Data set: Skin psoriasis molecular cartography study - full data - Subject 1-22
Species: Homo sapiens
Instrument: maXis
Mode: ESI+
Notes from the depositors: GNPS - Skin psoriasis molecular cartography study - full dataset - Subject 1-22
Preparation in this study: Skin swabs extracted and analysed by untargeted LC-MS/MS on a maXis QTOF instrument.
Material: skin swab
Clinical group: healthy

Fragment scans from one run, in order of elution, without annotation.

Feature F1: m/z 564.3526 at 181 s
564.3563:100 547.3338:41 548.3289:20 89.0627:15 323.1565:15 279.0877:14 478.1799:13 505.1225:13 179.0656:12 272.9944:10

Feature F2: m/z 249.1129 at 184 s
249.1144:100 187.0809:11 207.0722:11 204.0776:10 190.0624:9 159.0796:8 234.1028:7 128.0609:5 172.0856:5

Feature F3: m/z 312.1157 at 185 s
221.1022:100 222.1106:94 264.1457:62 253.1291:58 278.1351:56 151.0415:45 247.1225:45 225.1234:43 233.0968:42 182.9310:42

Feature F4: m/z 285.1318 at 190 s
285.1327:100 114.0602:18

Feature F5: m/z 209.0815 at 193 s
209.0785:100 177.0529:14 191.1394:10 162.0309:8 169.0520:8 193.1007:7 153.0909:7 178.0718:7 191.0735:6 136.0840:5

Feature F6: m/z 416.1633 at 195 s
416.1660:100 247.1193:27 255.0608:26 207.0931:24 295.0896:21 221.1127:18 173.0580:18 285.0724:14 257.0755:13 205.0869:13

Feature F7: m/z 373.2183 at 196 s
211.1663:100 193.1587:22 279.1794:16 371.1984:12 151.1509:10 194.1624:9 267.1523:7 166.0431:7 341.0954:7 237.0558:7

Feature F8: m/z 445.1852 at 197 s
445.1788:100 231.0434:18 352.9450:14 177.0520:12 331.1611:12 272.9519:11 357.0532:10 389.3195:10 263.0757:10 314.0172:10

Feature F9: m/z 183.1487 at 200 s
183.1460:100 156.1357:75 113.9638:17 157.1402:13 151.0716:10 159.9689:10 164.9984:10 172.0750:9 109.0639:9 131.9710:9

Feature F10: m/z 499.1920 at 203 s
268.1524:100 97.0478:61 252.1782:53 125.0230:50 307.0948:49 169.0494:44 237.0876:40 343.0967:38 288.0815:37 269.0473:35

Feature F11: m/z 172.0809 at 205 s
100.1113:100 126.5481:79 150.0123:74

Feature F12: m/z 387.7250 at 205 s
265.1433:100 288.1130:32 302.1282:31 100.1118:26 270.0987:18 228.1592:16 252.0947:10 303.1316:10 284.1129:9 306.1200:8

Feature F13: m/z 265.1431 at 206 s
228.1579:100 100.1117:96 265.1426:72 214.1455:53 258.1018:38 252.0923:37 184.0268:26 186.1491:21 203.0205:19 204.0633:18

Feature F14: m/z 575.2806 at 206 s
330.1224:100 302.1274:77 529.2773:67 288.1100:32 252.0937:20 284.1219:19 270.1001:18 530.2808:16 320.1357:15 348.1346:14

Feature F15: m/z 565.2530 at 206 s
302.1269:100 288.1093:41 529.2831:38 565.2562:31 338.1009:29 320.1370:26 252.0903:21 270.1007:20 303.1353:16 306.1238:14

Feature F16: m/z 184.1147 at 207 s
184.1131:100 161.0979:57 161.0758:17 75.0277:16 174.0904:13 162.0036:13 163.1174:13 157.1421:13 101.0416:12 152.9853:12

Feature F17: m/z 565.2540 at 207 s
302.1282:100 529.2790:81 288.1116:72 565.2526:70 338.1021:46 284.1161:46 270.1010:22 306.1209:16 252.0833:16 320.1466:14

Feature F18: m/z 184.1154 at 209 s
184.1142:100 161.1038:35 156.1380:19 163.1132:15 179.1116:14 125.0326:12 124.0840:10 177.9827:9 96.0122:8 115.0591:8

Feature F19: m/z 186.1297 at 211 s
163.1143:100 186.1285:39 181.1254:30 105.0707:17 145.1037:15 164.1164:13 169.0215:10 182.1248:8 107.0836:6 165.0912:5

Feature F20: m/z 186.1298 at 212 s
163.1122:100 186.1309:89 181.1237:34 164.1211:10 86.0574:9 125.0381:8 109.1001:8 181.9487:8 145.1067:8 134.9934:7

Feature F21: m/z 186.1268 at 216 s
163.1160:100 186.1295:87 181.1278:41 169.0856:28 164.1184:22 182.1271:12 145.9237:10 81.0674:9 163.9401:9 146.9655:8

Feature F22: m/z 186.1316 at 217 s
163.1134:100 186.1300:62 181.1254:59 164.1249:24 146.1048:21 127.0883:20 182.1264:18 181.9496:16 162.1094:13 93.0681:13

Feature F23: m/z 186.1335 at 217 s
186.1315:100 163.1112:72 181.1271:49 127.0970:25 164.1169:24 145.1039:22 99.0593:22 169.1208:12 151.0886:11 127.0722:8

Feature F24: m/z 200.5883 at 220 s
100.1152:100 113.1074:79 111.0907:74 103.0738:60 183.1007:49 199.0314:46 196.0821:39 199.0877:20

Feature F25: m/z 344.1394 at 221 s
344.1359:100 316.1444:50 282.1682:31 302.1245:24 266.1093:21 187.0295:17 227.1644:17 284.1157:16 334.1599:14 226.2397:14

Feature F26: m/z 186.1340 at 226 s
181.1236:100 163.1125:76 186.1307:75 164.1205:47 181.0176:30 115.0629:25 127.0959:21 145.1026:17 180.1091:15 161.9802:8

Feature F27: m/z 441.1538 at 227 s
441.1558:100 181.0846:19 355.1201:18 405.2196:18 420.1805:16 403.0954:16 439.4338:14 301.0876:14 389.2267:14 325.1638:13

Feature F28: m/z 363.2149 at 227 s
363.2121:100 309.1803:19 227.1445:14 239.1431:14 241.1563:11 172.1323:11 121.0698:11 348.2365:10 167.1028:10 199.1092:10

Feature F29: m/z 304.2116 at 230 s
214.1451:100 215.1394:10 267.1902:7 100.1153:7 254.0760:7 201.1671:6 286.1962:6 188.0785:6 158.0792:6 284.1243:4

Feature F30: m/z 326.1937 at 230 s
326.1929:100 254.1340:11 237.1484:9 263.1929:9 107.0858:8 192.1267:8 205.0388:8 254.1591:7 181.0485:6 239.0658:6
